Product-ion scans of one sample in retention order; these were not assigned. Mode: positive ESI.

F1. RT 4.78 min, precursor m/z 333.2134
246.158 -> 999 / 331.185 -> 375 / 247.157 -> 298 / 278.150 -> 194 / 205.115 -> 177 / 171.151 -> 113 / 262.921 -> 108 / 165.051 -> 106 / 257.010 -> 104 / 204.111 -> 101

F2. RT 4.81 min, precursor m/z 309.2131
235.128 -> 999 / 149.093 -> 595 / 207.097 -> 363 / 166.095 -> 349 / 195.099 -> 308 / 291.193 -> 304 / 121.065 -> 287 / 150.098 -> 283 / 236.137 -> 263 / 268.225 -> 263

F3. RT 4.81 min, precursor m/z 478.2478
181.027 -> 999 / 460.710 -> 925 / 442.269 -> 880 / 211.065 -> 835 / 262.131 -> 835 / 279.048 -> 805 / 315.012 -> 775 / 455.721 -> 775 / 359.285 -> 745 / 254.112 -> 731

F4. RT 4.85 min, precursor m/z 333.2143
246.158 -> 999 / 207.099 -> 171 / 287.160 -> 158 / 247.160 -> 148 / 205.118 -> 98 / 331.192 -> 62 / 209.111 -> 59 / 206.125 -> 52 / 315.191 -> 46 / 245.148 -> 46

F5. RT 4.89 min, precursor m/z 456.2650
424.224 -> 999 / 426.218 -> 287 / 218.055 -> 219 / 183.023 -> 195 / 425.229 -> 169 / 146.057 -> 137 / 453.312 -> 125 / 251.079 -> 97 / 225.109 -> 96 / 326.144 -> 94

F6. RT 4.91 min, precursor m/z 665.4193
355.184 -> 999 / 356.190 -> 229 / 229.079 -> 170 / 297.145 -> 157 / 269.117 -> 152 / 337.177 -> 131 / 285.165 -> 94 / 227.104 -> 92 / 359.265 -> 89 / 383.226 -> 88

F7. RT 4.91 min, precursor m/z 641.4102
333.204 -> 999 / 246.157 -> 213 / 334.205 -> 212 / 207.098 -> 156 / 287.159 -> 116 / 315.191 -> 104 / 331.178 -> 66 / 355.182 -> 60 / 316.194 -> 48 / 206.127 -> 47

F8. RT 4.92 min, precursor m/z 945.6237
331.158 -> 999 / 349.167 -> 739 / 291.124 -> 386 / 635.381 -> 315 / 307.155 -> 265 / 367.175 -> 257 / 211.062 -> 233 / 261.112 -> 229 / 503.263 -> 228 / 347.147 -> 192

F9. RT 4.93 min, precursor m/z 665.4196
355.184 -> 999 / 356.186 -> 362 / 337.172 -> 307 / 357.201 -> 250 / 309.149 -> 170 / 229.081 -> 132 / 297.141 -> 132 / 285.138 -> 122 / 338.173 -> 106 / 354.114 -> 106

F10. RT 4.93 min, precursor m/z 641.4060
333.203 -> 999 / 334.206 -> 201 / 207.098 -> 174 / 287.161 -> 115 / 246.156 -> 109 / 315.191 -> 96 / 355.184 -> 67 / 208.105 -> 41 / 316.199 -> 38 / 349.168 -> 36

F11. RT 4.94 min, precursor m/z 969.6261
349.167 -> 999 / 331.155 -> 813 / 211.064 -> 319 / 659.386 -> 293 / 291.126 -> 228 / 251.091 -> 206 / 367.178 -> 181 / 350.170 -> 157 / 543.293 -> 152 / 269.111 -> 142

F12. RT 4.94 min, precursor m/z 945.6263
349.167 -> 999 / 331.157 -> 954 / 307.157 -> 349 / 291.126 -> 281 / 211.063 -> 256 / 229.074 -> 255 / 332.160 -> 236 / 367.176 -> 206 / 325.164 -> 200 / 350.172 -> 184

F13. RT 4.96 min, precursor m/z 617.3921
333.203 -> 999 / 309.204 -> 613 / 207.097 -> 329 / 334.207 -> 247 / 287.160 -> 199 / 315.195 -> 125 / 331.157 -> 114 / 349.168 -> 101 / 316.198 -> 97 / 310.205 -> 90

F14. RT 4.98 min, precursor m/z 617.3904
333.202 -> 999 / 309.203 -> 823 / 207.098 -> 550 / 287.164 -> 262 / 334.207 -> 198 / 310.206 -> 118 / 315.192 -> 116 / 331.163 -> 96 / 247.132 -> 79 / 349.172 -> 78

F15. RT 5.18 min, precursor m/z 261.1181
259.278 -> 999 / 173.078 -> 700 / 146.992 -> 632 / 223.047 -> 620 / 127.049 -> 574 / 162.974 -> 574 / 188.166 -> 574 / 204.131 -> 574 / 259.077 -> 574 / 144.091 -> 563

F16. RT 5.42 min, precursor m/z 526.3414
356.217 -> 999 / 308.120 -> 702 / 218.125 -> 658 / 135.089 -> 538 / 190.125 -> 527 / 249.181 -> 527 / 461.317 -> 527 / 203.042 -> 516 / 405.214 -> 516 / 452.304 -> 505

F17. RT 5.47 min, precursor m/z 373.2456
293.210 -> 999 / 371.163 -> 384 / 253.074 -> 297 / 360.131 -> 262 / 283.212 -> 253 / 109.108 -> 231 / 158.925 -> 222 / 297.179 -> 222 / 319.304 -> 218 / 216.082 -> 214

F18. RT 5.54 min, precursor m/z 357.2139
191.066 -> 999 / 231.098 -> 242 / 339.202 -> 178 / 192.071 -> 123 / 193.045 -> 121 / 355.275 -> 113 / 119.087 -> 95 / 121.025 -> 95 / 279.124 -> 95 / 157.096 -> 90

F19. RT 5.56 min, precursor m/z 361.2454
137.991 -> 999 / 272.177 -> 882 / 332.892 -> 867 / 187.830 -> 793 / 323.725 -> 779 / 192.073 -> 764 / 359.218 -> 764 / 204.006 -> 735 / 216.081 -> 735 / 323.167 -> 705

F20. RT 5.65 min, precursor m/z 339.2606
337.103 -> 999 / 200.860 -> 340 / 276.175 -> 297 / 132.090 -> 286 / 293.220 -> 276 / 337.177 -> 276 / 128.070 -> 270 / 296.014 -> 265 / 219.073 -> 249 / 277.211 -> 249

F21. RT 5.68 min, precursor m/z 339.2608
337.107 -> 999 / 163.075 -> 336 / 289.957 -> 244 / 301.213 -> 237 / 333.171 -> 234 / 206.128 -> 227 / 225.022 -> 216 / 149.135 -> 205 / 159.108 -> 205 / 191.074 -> 202

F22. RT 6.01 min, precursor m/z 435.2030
365.138 -> 999 / 432.233 -> 649 / 433.247 -> 599 / 339.188 -> 593 / 360.181 -> 462 / 121.025 -> 343 / 344.270 -> 337 / 219.144 -> 331 / 432.312 -> 331 / 337.959 -> 325

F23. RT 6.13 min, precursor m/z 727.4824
386.317 -> 999 / 416.314 -> 675 / 187.113 -> 662 / 363.204 -> 662 / 372.172 -> 662 / 273.138 -> 635 / 522.983 -> 622 / 594.927 -> 622 / 358.264 -> 610 / 499.259 -> 610

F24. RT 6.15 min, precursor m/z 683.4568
467.213 -> 999 / 376.246 -> 966 / 437.120 -> 931 / 357.172 -> 880 / 659.303 -> 880 / 518.170 -> 864 / 680.468 -> 864 / 227.194 -> 830 / 354.248 -> 813 / 517.278 -> 813

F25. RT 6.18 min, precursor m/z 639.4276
359.218 -> 999 / 365.139 -> 521 / 488.482 -> 427 / 482.304 -> 420 / 515.063 -> 420 / 263.134 -> 405 / 199.826 -> 369 / 305.095 -> 362 / 271.162 -> 355 / 273.145 -> 355

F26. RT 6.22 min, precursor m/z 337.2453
149.094 -> 999 / 194.126 -> 337 / 319.225 -> 280 / 150.094 -> 266 / 223.131 -> 220 / 295.215 -> 163 / 235.155 -> 161 / 249.139 -> 149 / 138.150 -> 142 / 316.177 -> 135

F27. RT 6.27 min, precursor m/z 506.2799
239.097 -> 999 / 91.059 -> 808 / 277.136 -> 793 / 165.116 -> 779 / 344.133 -> 764 / 272.235 -> 720 / 121.063 -> 705 / 138.092 -> 705 / 225.147 -> 705 / 316.894 -> 705

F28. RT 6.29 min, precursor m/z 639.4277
361.238 -> 999 / 343.231 -> 869 / 637.350 -> 728 / 359.301 -> 684 / 373.087 -> 619 / 391.192 -> 608 / 359.230 -> 576 / 125.096 -> 565 / 618.254 -> 565 / 260.169 -> 554

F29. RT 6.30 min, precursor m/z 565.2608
523.235 -> 999 / 551.239 -> 913 / 521.217 -> 780 / 550.218 -> 733 / 522.219 -> 713 / 335.178 -> 704 / 537.250 -> 695 / 382.319 -> 628 / 449.203 -> 590 / 476.252 -> 542

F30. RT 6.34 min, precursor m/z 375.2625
301.138 -> 999 / 234.093 -> 709 / 335.173 -> 572 / 357.185 -> 545 / 295.207 -> 509 / 353.202 -> 500 / 161.135 -> 481 / 229.155 -> 481 / 147.122 -> 463 / 319.227 -> 454

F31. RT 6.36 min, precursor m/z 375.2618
301.141 -> 999 / 297.214 -> 985 / 112.990 -> 821 / 277.143 -> 807 / 373.225 -> 794 / 220.146 -> 780 / 296.213 -> 752 / 321.677 -> 752 / 234.091 -> 711 / 297.186 -> 670

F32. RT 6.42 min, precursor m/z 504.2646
445.223 -> 999 / 243.118 -> 739 / 151.005 -> 645 / 502.386 -> 562 / 501.378 -> 541 / 281.183 -> 531 / 340.238 -> 520 / 401.226 -> 510 / 249.224 -> 489 / 359.221 -> 489

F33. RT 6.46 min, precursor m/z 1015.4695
453.174 -> 999 / 643.253 -> 840 / 471.186 -> 664 / 367.135 -> 653 / 911.384 -> 637 / 567.239 -> 615 / 653.275 -> 587 / 309.131 -> 532 / 481.205 -> 500 / 739.310 -> 488

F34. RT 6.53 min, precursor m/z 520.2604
517.368 -> 999 / 164.071 -> 979 / 518.320 -> 795 / 439.253 -> 659 / 518.447 -> 659 / 364.131 -> 630 / 518.368 -> 630 / 380.213 -> 601 / 500.746 -> 572 / 475.505 -> 553

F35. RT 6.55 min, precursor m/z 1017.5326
520.244 -> 999 / 522.241 -> 247 / 521.246 -> 235 / 523.243 -> 62

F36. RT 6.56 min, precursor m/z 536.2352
101.061 -> 999 / 217.109 -> 945 / 438.206 -> 910 / 337.052 -> 892 / 121.102 -> 838 / 408.015 -> 838 / 123.077 -> 821 / 409.190 -> 821 / 452.240 -> 821 / 409.069 -> 803

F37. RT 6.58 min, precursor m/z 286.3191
262.149 -> 999 / 269.300 -> 930 / 269.110 -> 832 / 284.327 -> 725 / 164.070 -> 705 / 284.293 -> 676 / 108.034 -> 617 / 186.034 -> 597 / 248.161 -> 597 / 179.110 -> 578

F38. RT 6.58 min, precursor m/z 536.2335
526.782 -> 999 / 391.212 -> 947 / 199.036 -> 911 / 166.094 -> 894 / 179.099 -> 841 / 289.178 -> 841 / 247.174 -> 824 / 300.265 -> 806 / 189.032 -> 789 / 517.310 -> 789

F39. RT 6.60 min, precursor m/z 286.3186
269.109 -> 999 / 284.333 -> 621 / 268.297 -> 367 / 278.118 -> 347 / 284.296 -> 344 / 221.016 -> 324 / 248.101 -> 308 / 280.163 -> 273 / 239.094 -> 258 / 175.150 -> 242

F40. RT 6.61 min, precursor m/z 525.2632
522.242 -> 999 / 523.244 -> 598

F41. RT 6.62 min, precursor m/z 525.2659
522.241 -> 999 / 523.245 -> 570

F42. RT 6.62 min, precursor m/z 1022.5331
520.244 -> 999 / 522.242 -> 785 / 521.247 -> 537 / 523.244 -> 264 / 524.245 -> 43

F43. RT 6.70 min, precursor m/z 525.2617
522.241 -> 999 / 523.244 -> 502 / 184.964 -> 76 / 416.210 -> 68 / 523.590 -> 67 / 418.287 -> 64 / 158.038 -> 62 / 217.031 -> 61 / 484.339 -> 61 / 137.093 -> 59

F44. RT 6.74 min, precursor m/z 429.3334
427.252 -> 999 / 427.211 -> 973 / 399.315 -> 842 / 371.159 -> 815 / 171.118 -> 802 / 213.076 -> 723 / 300.165 -> 697 / 226.140 -> 657 / 339.226 -> 644 / 255.176 -> 631

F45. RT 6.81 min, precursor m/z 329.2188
286.316 -> 999 / 159.116 -> 988 / 105.072 -> 955 / 281.193 -> 944 / 273.182 -> 845 / 327.196 -> 812 / 133.096 -> 714 / 155.090 -> 703 / 158.066 -> 681 / 236.161 -> 659

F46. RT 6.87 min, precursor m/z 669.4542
347.219 -> 999 / 348.221 -> 301 / 261.145 -> 237 / 220.144 -> 117 / 221.115 -> 83 / 330.211 -> 81 / 301.176 -> 80 / 249.145 -> 70 / 329.210 -> 62 / 262.154 -> 60

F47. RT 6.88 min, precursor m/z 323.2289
221.114 -> 999 / 222.118 -> 158 / 149.093 -> 138 / 321.232 -> 82 / 305.211 -> 75 / 289.211 -> 56 / 275.199 -> 55 / 220.105 -> 54 / 307.231 -> 53 / 147.113 -> 52

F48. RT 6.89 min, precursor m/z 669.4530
347.219 -> 999 / 261.145 -> 376 / 348.222 -> 250 / 345.209 -> 170 / 349.177 -> 158 / 220.142 -> 129 / 221.114 -> 117 / 329.208 -> 99 / 301.176 -> 95 / 349.211 -> 82

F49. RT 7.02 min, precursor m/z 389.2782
234.091 -> 999 / 321.179 -> 986 / 369.229 -> 677 / 387.253 -> 605 / 219.093 -> 420 / 240.141 -> 408 / 309.205 -> 401 / 267.827 -> 375 / 219.173 -> 368 / 212.165 -> 355

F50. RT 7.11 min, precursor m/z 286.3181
284.330 -> 999 / 265.169 -> 359 / 209.127 -> 352 / 214.170 -> 352 / 266.145 -> 352 / 159.146 -> 331 / 181.052 -> 331 / 251.123 -> 324 / 150.133 -> 317 / 176.079 -> 317

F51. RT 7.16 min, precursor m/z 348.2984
138.090 -> 999 / 121.065 -> 419 / 307.135 -> 340 / 346.247 -> 282 / 122.065 -> 278 / 306.125 -> 244 / 223.175 -> 203 / 227.000 -> 199 / 295.706 -> 185 / 172.906 -> 168

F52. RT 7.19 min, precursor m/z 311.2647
309.250 -> 999 / 289.680 -> 730 / 119.080 -> 717 / 309.174 -> 717 / 111.117 -> 679 / 265.218 -> 666 / 207.068 -> 653 / 253.193 -> 602 / 185.132 -> 589 / 185.994 -> 589

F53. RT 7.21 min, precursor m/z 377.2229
311.254 -> 999 / 312.265 -> 897 / 375.243 -> 795 / 291.162 -> 740 / 310.115 -> 610 / 375.200 -> 601 / 142.054 -> 564 / 337.161 -> 545 / 212.110 -> 509 / 175.108 -> 500

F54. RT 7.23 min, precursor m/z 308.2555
291.162 -> 999 / 268.211 -> 628 / 219.869 -> 593 / 289.267 -> 569 / 290.190 -> 569 / 223.142 -> 546 / 271.120 -> 546 / 192.002 -> 534 / 253.172 -> 534 / 174.099 -> 523

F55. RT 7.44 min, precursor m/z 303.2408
175.149 -> 999 / 105.071 -> 874 / 147.118 -> 799 / 135.113 -> 791 / 285.223 -> 791 / 175.116 -> 741 / 257.187 -> 666 / 107.086 -> 633 / 197.127 -> 633 / 131.084 -> 608

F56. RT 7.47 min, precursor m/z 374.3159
121.064 -> 999 / 138.090 -> 704 / 207.986 -> 324 / 180.063 -> 227 / 186.143 -> 222 / 103.053 -> 218 / 219.232 -> 214 / 282.246 -> 210 / 344.381 -> 210 / 122.066 -> 206

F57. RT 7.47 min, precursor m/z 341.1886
119.085 -> 999 / 184.038 -> 742 / 131.085 -> 729 / 161.057 -> 715 / 187.111 -> 715 / 195.039 -> 689 / 195.081 -> 689 / 186.978 -> 661 / 224.066 -> 648 / 261.104 -> 648

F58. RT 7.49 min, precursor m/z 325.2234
323.201 -> 999 / 135.112 -> 848 / 106.072 -> 817 / 50.022 -> 772 / 257.921 -> 757 / 285.276 -> 757 / 180.126 -> 742 / 309.246 -> 742 / 151.113 -> 727 / 219.220 -> 727

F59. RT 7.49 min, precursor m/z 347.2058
221.114 -> 999 / 345.235 -> 703 / 345.165 -> 669 / 303.194 -> 625 / 209.120 -> 591 / 179.100 -> 530 / 331.213 -> 521 / 329.257 -> 486 / 138.050 -> 461 / 255.221 -> 461

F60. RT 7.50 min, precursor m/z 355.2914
107.085 -> 999 / 142.159 -> 933 / 211.193 -> 801 / 152.014 -> 670 / 307.027 -> 636 / 313.689 -> 615 / 142.122 -> 604 / 97.031 -> 593 / 233.070 -> 593 / 163.155 -> 571

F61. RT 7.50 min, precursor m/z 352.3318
142.157 -> 999 / 335.293 -> 504 / 341.173 -> 472 / 209.151 -> 454 / 212.197 -> 426 / 221.107 -> 403 / 222.117 -> 367 / 193.161 -> 358 / 336.300 -> 339 / 156.173 -> 335

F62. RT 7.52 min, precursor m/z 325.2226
323.194 -> 999 / 174.080 -> 94 / 170.070 -> 87 / 123.121 -> 80 / 280.346 -> 71 / 289.240 -> 67 / 294.219 -> 67 / 143.066 -> 65 / 159.128 -> 64 / 226.077 -> 64

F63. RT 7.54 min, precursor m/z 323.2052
317.177 -> 999 / 321.247 -> 918 / 122.042 -> 848 / 321.161 -> 743 / 292.203 -> 650 / 133.975 -> 581 / 152.150 -> 546 / 113.058 -> 534 / 276.012 -> 534 / 242.987 -> 511

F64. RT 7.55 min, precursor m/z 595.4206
317.178 -> 999 / 335.188 -> 304 / 318.181 -> 234 / 316.232 -> 152 / 316.734 -> 110 / 336.193 -> 91 / 288.703 -> 51 / 321.173 -> 47 / 177.124 -> 42 / 319.184 -> 38

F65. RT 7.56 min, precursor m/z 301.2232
285.221 -> 999 / 267.212 -> 629 / 175.148 -> 423 / 247.166 -> 385 / 167.106 -> 366 / 279.234 -> 362 / 107.084 -> 358 / 187.148 -> 355 / 175.112 -> 347 / 195.137 -> 335

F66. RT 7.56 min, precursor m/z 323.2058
275.200 -> 999 / 238.820 -> 842 / 143.073 -> 800 / 280.267 -> 800 / 136.030 -> 785 / 232.014 -> 728 / 321.210 -> 728 / 105.068 -> 714 / 146.074 -> 714 / 239.134 -> 714

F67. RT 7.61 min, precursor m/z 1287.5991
323.201 -> 999 / 348.166 -> 931 / 227.060 -> 914 / 667.305 -> 914 / 839.378 -> 864 / 287.148 -> 813 / 912.396 -> 813 / 657.267 -> 762 / 468.204 -> 711 / 731.452 -> 711

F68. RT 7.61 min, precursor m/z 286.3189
267.159 -> 999 / 229.206 -> 451 / 216.132 -> 391 / 160.079 -> 361 / 243.139 -> 353 / 144.120 -> 346 / 281.177 -> 346 / 251.202 -> 308 / 268.162 -> 271 / 268.218 -> 271

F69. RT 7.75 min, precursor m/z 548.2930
546.378 -> 999 / 163.152 -> 957 / 468.320 -> 766 / 247.133 -> 725 / 385.185 -> 711 / 347.201 -> 698 / 516.238 -> 698 / 161.042 -> 684 / 426.282 -> 684 / 233.082 -> 671

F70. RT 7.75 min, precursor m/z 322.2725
180.134 -> 999 / 303.304 -> 864 / 285.212 -> 716 / 292.188 -> 675 / 319.763 -> 661 / 257.237 -> 648 / 145.010 -> 634 / 319.134 -> 621 / 165.128 -> 608 / 167.078 -> 608

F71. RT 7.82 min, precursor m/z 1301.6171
839.370 -> 999 / 398.909 -> 830 / 379.286 -> 813 / 377.188 -> 796 / 1133.017 -> 796 / 1152.238 -> 779 / 829.273 -> 745 / 1227.761 -> 745 / 995.825 -> 728 / 827.423 -> 694

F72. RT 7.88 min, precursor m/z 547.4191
293.178 -> 999 / 311.189 -> 685 / 312.195 -> 206 / 329.200 -> 185 / 294.183 -> 150 / 479.315 -> 122 / 291.169 -> 117 / 267.234 -> 108 / 243.105 -> 106 / 431.207 -> 104

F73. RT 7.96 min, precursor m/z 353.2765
351.241 -> 999 / 249.146 -> 563 / 351.294 -> 202 / 179.102 -> 179 / 334.241 -> 142 / 308.146 -> 120 / 333.238 -> 117 / 186.978 -> 113 / 310.158 -> 109 / 237.147 -> 108

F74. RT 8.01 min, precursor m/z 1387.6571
486.847 -> 999 / 778.141 -> 924 / 203.100 -> 905 / 1198.545 -> 848 / 240.110 -> 829 / 1061.370 -> 829 / 172.082 -> 811 / 767.347 -> 811 / 311.005 -> 792 / 410.093 -> 792

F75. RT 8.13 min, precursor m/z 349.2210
221.112 -> 999 / 222.085 -> 555 / 133.059 -> 535 / 254.223 -> 484 / 124.001 -> 454 / 151.147 -> 454 / 259.124 -> 424 / 333.248 -> 424 / 289.209 -> 414 / 108.990 -> 404

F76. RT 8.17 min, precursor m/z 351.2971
349.204 -> 999 / 349.247 -> 388 / 208.123 -> 365 / 149.128 -> 285 / 313.298 -> 274 / 332.685 -> 274 / 181.059 -> 262 / 189.161 -> 262 / 343.679 -> 262 / 261.153 -> 257

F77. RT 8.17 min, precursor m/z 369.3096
327.231 -> 999 / 367.329 -> 467 / 367.225 -> 446 / 328.235 -> 356 / 145.104 -> 332 / 300.203 -> 221 / 277.335 -> 209 / 52.040 -> 205 / 162.033 -> 197 / 205.193 -> 192

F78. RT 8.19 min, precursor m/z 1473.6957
375.011 -> 999 / 535.252 -> 999 / 923.283 -> 978 / 607.517 -> 936 / 868.580 -> 893 / 481.342 -> 872 / 1383.282 -> 872 / 1216.816 -> 829 / 621.107 -> 787 / 824.506 -> 787

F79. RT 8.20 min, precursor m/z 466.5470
171.120 -> 999 / 457.814 -> 983 / 396.437 -> 874 / 464.309 -> 858 / 287.209 -> 842 / 214.251 -> 780 / 388.179 -> 780 / 242.286 -> 749 / 288.198 -> 733 / 290.215 -> 718

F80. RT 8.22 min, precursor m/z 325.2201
287.190 -> 999 / 280.217 -> 604 / 281.176 -> 576 / 300.199 -> 500 / 299.183 -> 465 / 141.956 -> 444 / 259.252 -> 416 / 289.220 -> 416 / 307.097 -> 389 / 319.212 -> 389

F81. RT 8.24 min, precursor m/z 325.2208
287.203 -> 999 / 289.211 -> 789 / 286.317 -> 716 / 243.236 -> 631 / 271.213 -> 621 / 139.151 -> 589 / 261.239 -> 589 / 152.112 -> 579 / 312.259 -> 579 / 292.222 -> 557

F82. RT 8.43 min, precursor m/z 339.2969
324.326 -> 999 / 337.102 -> 946 / 139.154 -> 368 / 234.141 -> 368 / 165.144 -> 322 / 221.167 -> 322 / 300.928 -> 322 / 330.211 -> 322 / 299.191 -> 316 / 336.771 -> 309

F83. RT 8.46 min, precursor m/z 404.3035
402.337 -> 999 / 402.256 -> 949 / 399.256 -> 641 / 171.032 -> 629 / 267.179 -> 616 / 265.954 -> 579 / 373.103 -> 567 / 384.752 -> 567 / 362.224 -> 555 / 389.317 -> 555

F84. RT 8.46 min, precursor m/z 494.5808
318.189 -> 999 / 283.174 -> 901 / 132.995 -> 884 / 327.217 -> 835 / 183.209 -> 819 / 165.938 -> 786 / 431.761 -> 786 / 456.785 -> 753 / 226.967 -> 737 / 363.676 -> 737

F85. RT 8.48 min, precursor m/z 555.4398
553.259 -> 999 / 532.783 -> 538 / 215.074 -> 495 / 391.267 -> 478 / 119.052 -> 444 / 259.162 -> 444 / 503.061 -> 436 / 549.407 -> 436 / 237.076 -> 427 / 519.722 -> 427

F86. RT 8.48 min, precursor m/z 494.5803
466.191 -> 999 / 478.344 -> 999 / 453.297 -> 950 / 244.796 -> 868 / 323.232 -> 835 / 304.126 -> 802 / 371.240 -> 802 / 292.930 -> 786 / 355.220 -> 786 / 415.305 -> 770

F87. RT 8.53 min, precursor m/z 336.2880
195.086 -> 999 / 299.225 -> 999 / 221.220 -> 967 / 215.152 -> 902 / 178.126 -> 886 / 187.134 -> 870 / 220.945 -> 838 / 257.157 -> 838 / 318.160 -> 838 / 179.180 -> 822

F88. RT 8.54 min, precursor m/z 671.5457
355.228 -> 999 / 356.231 -> 251 / 357.225 -> 146 / 339.284 -> 134 / 340.292 -> 89 / 351.279 -> 89 / 397.234 -> 88 / 326.212 -> 73 / 352.296 -> 66 / 668.344 -> 66

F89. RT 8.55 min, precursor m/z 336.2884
131.000 -> 999 / 178.126 -> 924 / 112.990 -> 902 / 282.214 -> 870 / 197.140 -> 752 / 318.318 -> 709 / 317.235 -> 698 / 322.220 -> 602 / 279.198 -> 580 / 196.141 -> 548

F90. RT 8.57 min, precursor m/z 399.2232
279.198 -> 999 / 300.224 -> 975 / 197.128 -> 876 / 281.213 -> 876 / 299.227 -> 851 / 339.290 -> 826 / 357.102 -> 679 / 273.221 -> 641 / 373.258 -> 592 / 137.019 -> 580

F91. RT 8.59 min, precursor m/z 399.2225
281.213 -> 999 / 212.136 -> 603 / 346.264 -> 566 / 169.016 -> 556 / 355.255 -> 556 / 397.271 -> 556 / 356.196 -> 547 / 175.111 -> 537 / 205.037 -> 518 / 236.161 -> 509

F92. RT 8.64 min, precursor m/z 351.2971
349.182 -> 999 / 349.281 -> 489 / 220.058 -> 220 / 160.132 -> 194 / 331.297 -> 183 / 158.043 -> 179 / 141.057 -> 175 / 259.108 -> 172 / 199.090 -> 168 / 309.193 -> 168

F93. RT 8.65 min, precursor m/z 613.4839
449.199 -> 999 / 386.260 -> 900 / 231.084 -> 740 / 198.142 -> 728 / 400.278 -> 703 / 447.202 -> 654 / 117.069 -> 617 / 238.147 -> 617 / 170.094 -> 604 / 345.202 -> 604

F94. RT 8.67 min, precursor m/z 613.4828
448.240 -> 999 / 611.407 -> 805 / 226.949 -> 589 / 574.471 -> 426 / 291.176 -> 418 / 547.157 -> 418 / 209.107 -> 410 / 133.064 -> 403 / 177.113 -> 403 / 186.882 -> 403

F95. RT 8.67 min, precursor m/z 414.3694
270.242 -> 999 / 271.243 -> 495 / 214.180 -> 479 / 339.290 -> 197 / 227.202 -> 184 / 288.252 -> 128 / 362.754 -> 113 / 242.211 -> 93 / 326.202 -> 93 / 345.209 -> 92

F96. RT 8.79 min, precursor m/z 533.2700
515.241 -> 999 / 517.254 -> 344 / 518.258 -> 251 / 516.253 -> 233 / 500.220 -> 229 / 506.258 -> 222 / 502.231 -> 183 / 505.263 -> 164 / 447.243 -> 139 / 531.234 -> 132

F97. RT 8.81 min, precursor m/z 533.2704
515.243 -> 999 / 516.241 -> 371 / 517.257 -> 369 / 500.219 -> 250 / 501.219 -> 188 / 518.263 -> 174 / 502.232 -> 170 / 505.261 -> 164 / 476.242 -> 161 / 313.203 -> 128

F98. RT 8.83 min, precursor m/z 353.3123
338.339 -> 999 / 351.287 -> 704 / 277.153 -> 439 / 351.234 -> 424 / 136.084 -> 401 / 97.102 -> 393 / 204.134 -> 393 / 291.883 -> 371 / 184.986 -> 356 / 322.264 -> 356

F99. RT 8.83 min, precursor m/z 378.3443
313.203 -> 999 / 295.189 -> 886 / 331.215 -> 476 / 145.099 -> 470 / 157.100 -> 410 / 134.106 -> 375 / 169.109 -> 375 / 151.101 -> 333 / 163.143 -> 303 / 230.156 -> 303

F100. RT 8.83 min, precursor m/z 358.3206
356.352 -> 999 / 338.339 -> 905 / 265.250 -> 683 / 105.071 -> 490 / 339.343 -> 435 / 293.231 -> 371 / 321.312 -> 297 / 342.298 -> 277 / 122.100 -> 267 / 217.125 -> 262

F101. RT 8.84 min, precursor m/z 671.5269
669.435 -> 999 / 669.425 -> 852 / 373.208 -> 742 / 669.302 -> 632 / 445.285 -> 559 / 215.056 -> 541 / 496.854 -> 504 / 180.079 -> 495 / 235.132 -> 486 / 340.676 -> 486

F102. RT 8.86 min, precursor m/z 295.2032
257.246 -> 999 / 160.130 -> 211 / 275.256 -> 133 / 293.245 -> 125 / 239.237 -> 109 / 145.128 -> 91 / 111.114 -> 90 / 116.115 -> 81 / 103.074 -> 79 / 198.234 -> 77

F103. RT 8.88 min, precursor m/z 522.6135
199.067 -> 999 / 320.857 -> 899 / 244.161 -> 856 / 255.163 -> 856 / 205.082 -> 799 / 187.953 -> 771 / 210.100 -> 742 / 313.277 -> 685 / 512.744 -> 685 / 168.000 -> 656

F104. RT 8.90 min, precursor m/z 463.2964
460.343 -> 999 / 295.189 -> 694 / 355.384 -> 546 / 55.961 -> 527 / 139.076 -> 490 / 160.078 -> 453 / 242.279 -> 444 / 332.152 -> 435 / 461.334 -> 435 / 327.925 -> 416

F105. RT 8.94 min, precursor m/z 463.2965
421.304 -> 999 / 242.292 -> 906 / 461.338 -> 848 / 354.321 -> 639 / 430.137 -> 569 / 447.357 -> 569 / 189.991 -> 534 / 353.709 -> 523 / 442.278 -> 523 / 365.297 -> 511

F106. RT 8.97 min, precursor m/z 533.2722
515.244 -> 999 / 435.250 -> 502 / 507.272 -> 493 / 516.243 -> 429 / 500.221 -> 419 / 505.256 -> 370 / 508.280 -> 326 / 447.219 -> 310 / 531.356 -> 279 / 433.199 -> 186

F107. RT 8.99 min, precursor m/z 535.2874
533.255 -> 999 / 515.244 -> 212 / 507.277 -> 143 / 500.221 -> 112 / 435.251 -> 97 / 461.237 -> 86 / 447.218 -> 74 / 517.254 -> 68 / 506.237 -> 63 / 516.241 -> 61

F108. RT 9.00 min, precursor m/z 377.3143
375.251 -> 999 / 185.009 -> 684 / 339.185 -> 535 / 361.284 -> 526 / 309.031 -> 482 / 227.056 -> 464 / 145.010 -> 447 / 375.326 -> 421 / 223.062 -> 394 / 257.195 -> 394

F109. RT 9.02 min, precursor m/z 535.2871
533.253 -> 999 / 447.219 -> 309 / 515.239 -> 299 / 516.247 -> 285 / 507.277 -> 252 / 448.227 -> 148 / 501.226 -> 148 / 506.220 -> 142 / 508.273 -> 134 / 435.253 -> 124

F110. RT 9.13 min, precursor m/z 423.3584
421.307 -> 999 / 353.304 -> 972 / 220.935 -> 786 / 421.234 -> 693 / 211.924 -> 679 / 176.985 -> 666 / 381.290 -> 653 / 406.734 -> 653 / 66.992 -> 639 / 235.061 -> 639

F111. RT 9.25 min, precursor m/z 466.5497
242.280 -> 999 / 463.369 -> 522 / 464.780 -> 522 / 272.178 -> 406 / 353.319 -> 361 / 304.951 -> 348 / 386.192 -> 335 / 436.939 -> 329 / 393.189 -> 322 / 158.961 -> 316

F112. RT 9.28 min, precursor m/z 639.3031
553.277 -> 999 / 535.273 -> 959 / 579.248 -> 835 / 466.237 -> 765 / 452.214 -> 757 / 503.245 -> 757 / 551.275 -> 710 / 552.271 -> 663 / 492.209 -> 578 / 465.229 -> 546

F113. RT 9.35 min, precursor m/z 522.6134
270.319 -> 999 / 519.332 -> 966 / 266.142 -> 915 / 473.412 -> 915 / 489.499 -> 915 / 501.273 -> 897 / 160.971 -> 864 / 518.335 -> 847 / 520.350 -> 847 / 400.892 -> 813

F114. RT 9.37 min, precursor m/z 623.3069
545.256 -> 999 / 605.271 -> 517 / 546.252 -> 433 / 573.249 -> 368 / 574.253 -> 305 / 535.266 -> 261 / 485.235 -> 164 / 547.261 -> 137 / 503.241 -> 124 / 531.241 -> 101

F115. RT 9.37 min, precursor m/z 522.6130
520.589 -> 999 / 519.554 -> 611 / 270.313 -> 578 / 485.277 -> 512 / 520.384 -> 479 / 519.301 -> 421 / 139.078 -> 413 / 461.929 -> 405 / 482.243 -> 405 / 360.717 -> 396

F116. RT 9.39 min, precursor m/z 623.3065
545.255 -> 999 / 573.251 -> 557 / 605.275 -> 478 / 546.256 -> 445 / 547.259 -> 143 / 621.403 -> 142 / 606.281 -> 114 / 535.275 -> 98 / 574.254 -> 96 / 460.225 -> 93

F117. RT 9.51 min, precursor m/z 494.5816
453.782 -> 999 / 431.401 -> 755 / 450.203 -> 682 / 184.036 -> 633 / 272.928 -> 621 / 400.194 -> 609 / 471.797 -> 597 / 179.105 -> 585 / 270.317 -> 573 / 337.194 -> 573

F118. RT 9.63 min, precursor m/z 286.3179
117.958 -> 999 / 189.134 -> 980 / 111.115 -> 962 / 247.162 -> 907 / 220.936 -> 869 / 126.964 -> 795 / 150.976 -> 777 / 190.002 -> 777 / 268.302 -> 777 / 274.885 -> 777

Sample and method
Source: Cyanobacteria
Instrument: maXis
Preparation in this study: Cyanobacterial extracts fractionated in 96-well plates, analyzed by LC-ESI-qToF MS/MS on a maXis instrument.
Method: LC-ESI-qToF MS/MS, maXis
Dataset: Cyanobacteria
